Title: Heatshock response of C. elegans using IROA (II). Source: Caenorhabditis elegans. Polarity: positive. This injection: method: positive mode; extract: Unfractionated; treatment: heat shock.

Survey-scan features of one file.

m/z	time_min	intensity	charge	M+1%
212.136	8.04	1.0e6	-	-
123.040	8.04	5.7e5	-	-
219.174	8.06	5.1e6	1	13
167.576	8.08	2.8e6	-	-
147.062	8.08	1.6e6	-	-
294.204	8.08	5.9e5	-	-
155.107	8.10	3.4e6	-	-
237.148	8.10	5.6e5	-	-
277.141	8.10	5.4e5	-	-
169.122	8.12	6.5e6	1	13
123.117	8.12	3.6e6	-	-
154.070	8.12	2.3e6	-	-
261.149	8.12	2.0e6	-	-
250.112	8.12	1.9e6	-	-
174.583	8.12	1.6e6	-	-
151.112	8.12	1.4e6	-	-
187.133	8.12	1.3e6	-	-
260.146	8.12	1.1e6	-	-
282.079	8.12	1.0e6	-	-
256.191	8.12	6.9e5	-	-
90.008	8.12	5.8e5	-	-
171.138	8.13	4.0e6	-	-
182.599	8.13	2.8e6	-	-
180.168	8.13	2.7e6	-	-
139.112	8.13	2.4e6	-	-
179.165	8.13	2.4e6	-	-
289.248	8.13	2.3e6	-	-
341.193	8.13	2.1e6	-	-
198.185	8.13	1.8e6	-	-
172.141	8.13	1.6e6	-	-
178.161	8.13	1.5e6	-	-
282.147	8.13	1.3e6	-	-
208.170	8.13	1.1e6	-	-
353.234	8.13	9.8e5	-	-
245.175	8.13	9.6e5	-	-
140.115	8.13	8.9e5	-	-
349.282	8.13	8.3e5	-	-
190.152	8.13	7.5e5	-	-
186.981	8.13	6.3e5	-	-
139.075	8.15	5.6e6	1	7
132.531	8.15	1.5e6	-	-
213.149	8.17	3.4e6	1	12
230.175	8.17	3.1e6	1	12
195.138	8.17	2.9e6	1	13
235.130	8.17	1.0e6	-	-
258.206	8.17	8.7e5	-	-
251.162	8.19	7.9e5	-	-
442.338	8.19	6.2e5	-	-
185.154	8.21	7.1e6	1	16
167.143	8.21	4.5e6	1	16
573.287	8.21	3.4e6	1	58
572.283	8.21	2.9e6	-	-
238.216	8.21	1.9e6	-	-
593.354	8.21	1.6e6	-	-
410.230	8.21	1.4e6	-	-
239.220	8.21	1.4e6	-	-
196.017	8.21	1.3e6	-	-
149.133	8.21	1.3e6	-	-
594.357	8.21	1.3e6	-	-
535.287	8.21	6.2e5	-	-
348.276	8.21	5.6e5	-	-
270.963	8.23	1.9e6	-	-
268.966	8.23	1.9e6	-	-
113.017	8.23	5.6e5	-	-
156.102	8.23	5.5e5	-	-
81.520	8.25	7.9e6	-	-
163.039	8.25	2.0e6	-	-
211.133	8.25	1.7e6	-	-
234.149	8.25	5.5e5	-	-
252.243	8.26	6.6e6	-	-
110.522	8.26	4.5e6	-	-
118.123	8.26	4.3e6	-	-
197.154	8.26	3.5e6	1	13
215.164	8.26	2.0e6	-	-
259.238	8.26	1.8e6	1	17
124.087	8.26	1.8e6	-	-
252.136	8.26	1.5e6	-	-
223.988	8.26	1.2e6	-	-
179.143	8.28	2.4e6	1	13
261.110	8.28	1.9e6	-	-
254.173	8.28	1.5e6	1	14
141.127	8.28	1.5e6	-	-
161.133	8.28	1.0e6	-	-
216.168	8.28	5.4e5	-	-
99.014	8.28	5.3e5	-	-
230.212	8.30	7.5e6	-	-
252.193	8.30	2.2e6	-	-
235.130	8.30	1.8e6	-	-
250.216	8.30	1.1e6	-	-
584.284	8.30	8.6e5	-	-
163.075	8.30	7.9e5	-	-
167.594	8.30	6.4e5	-	-
213.147	8.32	4.5e6	-	-
201.149	8.32	4.2e6	-	-
183.138	8.32	2.5e6	-	-
107.049	8.32	1.5e6	-	-
161.078	8.32	1.5e6	-	-
137.133	8.32	8.7e5	-	-
191.164	8.34	3.6e6	-	-
606.304	8.34	6.2e5	-	-
102.536	8.36	5.4e6	-	-
160.106	8.36	3.9e6	-	-
151.035	8.36	1.0e6	-	-
102.533	8.36	1.0e6	-	-
110.519	8.36	8.9e5	-	-
441.282	8.36	8.4e5	-	-
607.308	8.36	8.3e5	-	-
608.311	8.36	7.5e5	-	-
132.004	8.36	6.2e5	-	-
135.117	8.36	6.0e5	-	-
89.507	8.38	8.7e6	-	-
171.138	8.38	3.3e6	-	-
124.058	8.38	3.3e6	-	-
111.519	8.38	1.8e6	-	-
270.206	8.38	1.1e6	-	-
111.522	8.38	9.7e5	-	-
243.159	8.38	8.3e5	-	-
265.141	8.38	8.1e5	-	-
128.065	8.38	7.5e5	-	-
81.521	8.40	8.7e6	-	-
157.087	8.40	8.1e6	-	-
110.522	8.40	5.6e6	-	-
118.123	8.40	4.6e6	-	-
109.023	8.40	4.0e6	-	-
156.084	8.40	1.6e6	-	-
427.267	8.40	1.5e6	-	-
97.991	8.40	1.4e6	-	-
98.070	8.40	7.9e5	-	-
193.974	8.40	7.8e5	-	-
368.265	8.40	6.2e5	-	-
90.008	8.40	6.1e5	-	-
90.977	8.40	5.7e5	-	-
95.044	8.40	5.4e5	-	-
244.227	8.41	2.2e6	-	-
124.087	8.41	2.0e6	-	-
139.050	8.41	9.1e5	-	-
139.988	8.41	6.1e5	-	-
246.128	8.43	1.4e6	-	-
200.165	8.43	1.1e6	-	-
453.188	8.43	9.3e5	-	-
609.287	8.45	4.2e6	-	-
608.283	8.45	3.3e6	-	-
274.216	8.45	3.2e6	-	-
610.290	8.45	2.7e6	1	46
275.220	8.45	2.6e6	-	-
447.234	8.45	1.3e6	-	-
276.223	8.45	1.1e6	-	-
173.148	8.45	1.1e6	-	-
448.236	8.45	8.2e5	-	-
284.961	8.45	8.0e5	-	-
109.065	8.45	5.9e5	-	-
228.196	8.47	3.3e6	-	-
250.178	8.47	2.0e6	-	-
125.096	8.47	1.0e6	-	-
172.141	8.47	5.5e5	-	-
169.122	8.49	5.1e6	1	9
141.127	8.49	2.6e6	-	-
211.169	8.49	2.0e6	-	-
193.159	8.49	1.9e6	-	-
256.191	8.49	1.9e6	-	-
237.149	8.49	1.5e6	-	-
174.583	8.49	1.4e6	-	-
238.180	8.49	1.0e6	-	-
154.070	8.49	1.0e6	-	-
201.149	8.49	8.0e5	-	-
345.305	8.49	6.4e5	-	-
346.309	8.49	5.7e5	-	-
177.127	8.49	5.5e5	-	-
290.173	8.51	2.5e6	-	-
268.191	8.51	2.4e6	-	-
155.143	8.51	8.8e5	-	-
328.248	8.51	6.7e5	-	-
329.252	8.51	6.0e5	-	-
226.180	8.53	4.3e6	-	-
248.162	8.53	3.7e6	-	-
235.130	8.53	9.7e5	-	-
89.507	8.55	7.2e6	-	-
313.162	8.55	3.7e6	-	-
213.149	8.55	2.7e6	1	11
230.175	8.55	1.6e6	-	-
225.149	8.55	6.6e5	-	-
339.153	8.56	5.1e6	1	19
219.174	8.56	3.3e6	1	15
308.207	8.56	2.2e6	-	-
187.126	8.56	8.5e5	-	-
149.133	8.56	6.1e5	-	-
265.178	8.56	6.0e5	-	-
239.164	8.58	4.0e6	-	-
181.122	8.58	1.3e6	-	-
221.154	8.58	9.4e5	-	-
225.185	8.58	7.7e5	-	-
210.185	8.60	8.5e6	1	14
414.255	8.60	5.6e5	-	-
413.251	8.60	5.4e5	-	-
426.284	8.62	8.3e6	-	-
425.280	8.62	5.6e6	-	-
252.263	8.62	3.9e6	-	-
424.277	8.62	3.1e6	-	-
117.091	8.62	2.5e6	-	-
423.274	8.62	1.5e6	-	-
433.216	8.62	1.3e6	-	-
105.034	8.62	1.2e6	-	-
449.269	8.62	1.2e6	-	-
450.272	8.62	1.1e6	-	-
448.266	8.62	1.0e6	-	-
180.068	8.62	9.8e5	-	-
243.159	8.62	9.3e5	-	-
245.106	8.62	9.0e5	-	-
277.084	8.62	8.1e5	-	-
245.607	8.62	8.0e5	-	-
422.270	8.62	7.5e5	-	-
447.262	8.62	7.4e5	-	-
242.284	8.62	6.6e5	-	-
118.065	8.62	6.6e5	-	-
428.290	8.64	7.7e6	-	-
238.217	8.64	5.6e6	-	-
239.220	8.64	4.1e6	-	-
253.267	8.64	4.0e6	-	-
251.260	8.64	3.4e6	-	-
185.154	8.64	3.3e6	-	-
167.143	8.64	2.0e6	-	-
240.223	8.64	1.7e6	-	-
250.257	8.64	1.7e6	-	-
234.149	8.64	1.6e6	-	-
432.212	8.64	1.5e6	-	-
252.087	8.64	1.3e6	-	-
199.181	8.64	7.8e5	-	-
253.091	8.64	7.2e5	-	-
434.219	8.64	7.0e5	-	-
241.227	8.64	6.2e5	-	-
253.133	8.64	6.2e5	-	-
254.136	8.64	5.9e5	-	-
257.230	8.64	5.3e5	-	-
430.244	8.66	9.5e5	-	-
435.199	8.66	8.1e5	-	-
436.203	8.66	7.2e5	1	41
448.304	8.66	5.8e5	-	-
432.250	8.66	5.4e5	-	-
171.138	8.67	3.7e6	-	-
398.230	8.67	2.8e6	-	-
399.234	8.67	2.5e6	-	-
226.217	8.67	2.5e6	-	-
153.127	8.67	2.0e6	-	-
227.220	8.67	1.7e6	-	-
575.302	8.67	1.3e6	-	-
240.232	8.67	1.3e6	-	-
610.299	8.67	1.1e6	-	-
431.247	8.67	1.0e6	-	-
453.189	8.67	7.4e5	1	38
166.586	8.67	7.2e5	-	-
414.284	8.67	5.5e5	-	-
413.280	8.67	5.4e5	-	-
168.138	8.69	2.8e6	-	-
611.303	8.69	1.6e6	-	-
634.380	8.69	1.4e6	-	-
635.383	8.69	1.3e6	-	-
612.306	8.69	1.1e6	1	42
276.232	8.69	1.1e6	-	-
633.377	8.69	1.0e6	-	-
636.386	8.69	9.9e5	-	-
277.236	8.69	8.6e5	-	-
293.289	8.69	8.3e5	-	-
292.286	8.69	7.8e5	-	-
227.128	8.69	7.5e5	-	-
294.292	8.69	7.0e5	-	-
449.249	8.69	6.1e5	-	-
291.282	8.69	5.7e5	-	-
587.302	8.71	5.2e6	1	60
586.299	8.71	4.6e6	-	-
252.232	8.71	4.3e6	-	-
253.235	8.71	2.8e6	-	-
258.206	8.71	2.7e6	-	-
424.246	8.71	2.3e6	-	-
608.373	8.71	2.2e6	-	-
240.196	8.71	2.0e6	-	-
609.376	8.71	2.0e6	-	-
610.380	8.71	1.9e6	1	52
425.249	8.71	1.7e6	1	45
607.370	8.71	1.7e6	-	-
267.282	8.71	1.6e6	-	-
268.286	8.71	1.5e6	-	-
254.239	8.71	1.5e6	-	-
280.188	8.71	1.3e6	-	-
266.279	8.71	1.3e6	-	-
609.285	8.71	1.1e6	-	-
606.366	8.71	1.1e6	-	-
608.281	8.71	1.0e6	-	-
313.128	8.71	9.3e5	-	-
442.306	8.71	9.3e5	-	-
441.304	8.71	8.6e5	-	-
443.310	8.71	8.6e5	-	-
265.276	8.71	7.6e5	-	-
312.626	8.71	6.9e5	-	-
161.078	8.73	7.5e5	-	-
271.190	8.73	6.0e5	-	-
165.128	8.73	5.4e5	-	-
255.159	8.75	5.9e5	-	-
185.154	8.77	8.9e6	1	11
140.068	8.77	3.5e6	1	6
207.136	8.77	1.4e6	-	-
124.087	8.79	2.1e6	-	-
167.143	8.79	1.7e6	-	-
419.170	8.79	1.0e6	-	-
149.133	8.79	8.0e5	-	-
293.172	8.79	7.1e5	-	-
361.162	8.81	1.6e6	-	-
223.169	8.81	1.1e6	-	-
353.230	8.81	5.6e5	-	-
110.522	8.82	4.0e6	-	-
199.169	8.82	1.7e6	-	-
181.159	8.82	9.9e5	-	-
163.112	8.82	9.8e5	-	-
295.227	8.82	6.2e5	-	-
331.248	8.82	6.0e5	-	-
223.097	8.88	6.9e6	1	15
190.050	8.88	1.9e6	-	-
192.565	8.88	1.8e6	-	-
205.086	8.88	1.1e6	-	-
158.154	8.90	1.5e6	-	-
110.522	8.92	4.2e6	-	-
183.138	8.92	3.3e6	1	11
244.227	8.92	1.4e6	-	-
223.115	8.92	1.0e6	-	-
225.196	8.92	6.9e5	-	-
331.248	8.94	1.6e6	-	-
353.230	8.94	1.2e6	-	-
210.076	8.94	1.2e6	-	-
221.154	8.94	9.4e5	-	-
178.050	8.94	9.0e5	-	-
182.588	8.94	7.7e5	-	-
81.521	8.96	6.4e6	-	-
266.152	8.96	3.2e6	1	14
273.254	8.96	2.8e6	1	16
575.318	8.96	2.4e6	-	-
576.321	8.96	1.8e6	-	-
574.314	8.96	1.8e6	-	-
473.320	8.96	9.0e5	-	-
611.303	8.96	8.5e5	-	-
184.170	8.96	6.2e5	-	-
268.188	8.97	3.2e6	1	14
174.602	8.97	1.6e6	2	22
229.194	8.97	6.5e5	-	-
343.296	8.99	8.5e6	1	20
193.159	8.99	6.9e6	1	15
229.180	8.99	4.5e6	1	12
365.278	8.99	3.9e6	-	-
175.148	8.99	3.4e6	1	15
199.169	8.99	2.9e6	-	-
109.101	8.99	1.5e6	-	-
181.159	8.99	1.4e6	-	-
198.185	8.99	1.3e6	-	-
213.185	8.99	1.0e6	-	-
240.232	8.99	7.9e5	-	-
163.148	8.99	5.6e5	-	-
274.107	9.01	5.3e6	-	-
275.111	9.01	4.1e6	-	-
288.154	9.01	3.5e6	-	-
289.158	9.01	2.8e6	-	-
287.151	9.01	2.6e6	-	-
365.170	9.01	2.1e6	-	-
286.148	9.01	1.6e6	-	-
428.168	9.01	1.2e6	-	-
429.171	9.01	1.1e6	-	-
658.288	9.01	1.0e6	1	42
165.091	9.01	9.4e5	-	-
121.101	9.01	7.3e5	-	-
95.086	9.01	7.3e5	-	-
153.075	9.01	6.4e5	-	-
492.313	9.01	6.0e5	-	-
118.065	9.01	5.9e5	-	-
343.188	9.03	6.6e6	1	15
635.302	9.03	6.0e6	-	-
636.306	9.03	4.4e6	1	46
634.299	9.03	4.3e6	-	-
300.232	9.03	3.5e6	-	-
301.235	9.03	3.2e6	-	-
631.329	9.03	2.7e6	1	61
655.409	9.03	2.4e6	-	-
630.325	9.03	2.3e6	-	-
654.406	9.03	2.2e6	-	-
473.249	9.03	2.1e6	-	-
472.246	9.03	2.0e6	-	-
656.412	9.03	2.0e6	1	48
653.402	9.03	1.8e6	-	-
660.386	9.03	1.8e6	-	-
661.390	9.03	1.7e6	-	-
84.064	9.03	1.7e6	-	-
659.383	9.03	1.7e6	-	-
662.393	9.03	1.5e6	1	47
302.239	9.03	1.4e6	-	-
652.399	9.03	1.4e6	-	-
658.379	9.03	1.3e6	-	-
474.253	9.03	1.3e6	1	39
657.285	9.03	1.1e6	-	-
318.292	9.03	1.1e6	-	-
337.128	9.03	1.0e6	-	-
319.296	9.03	9.8e5	-	-
296.258	9.03	8.7e5	-	-
493.316	9.03	8.4e5	-	-
656.281	9.03	8.4e5	-	-
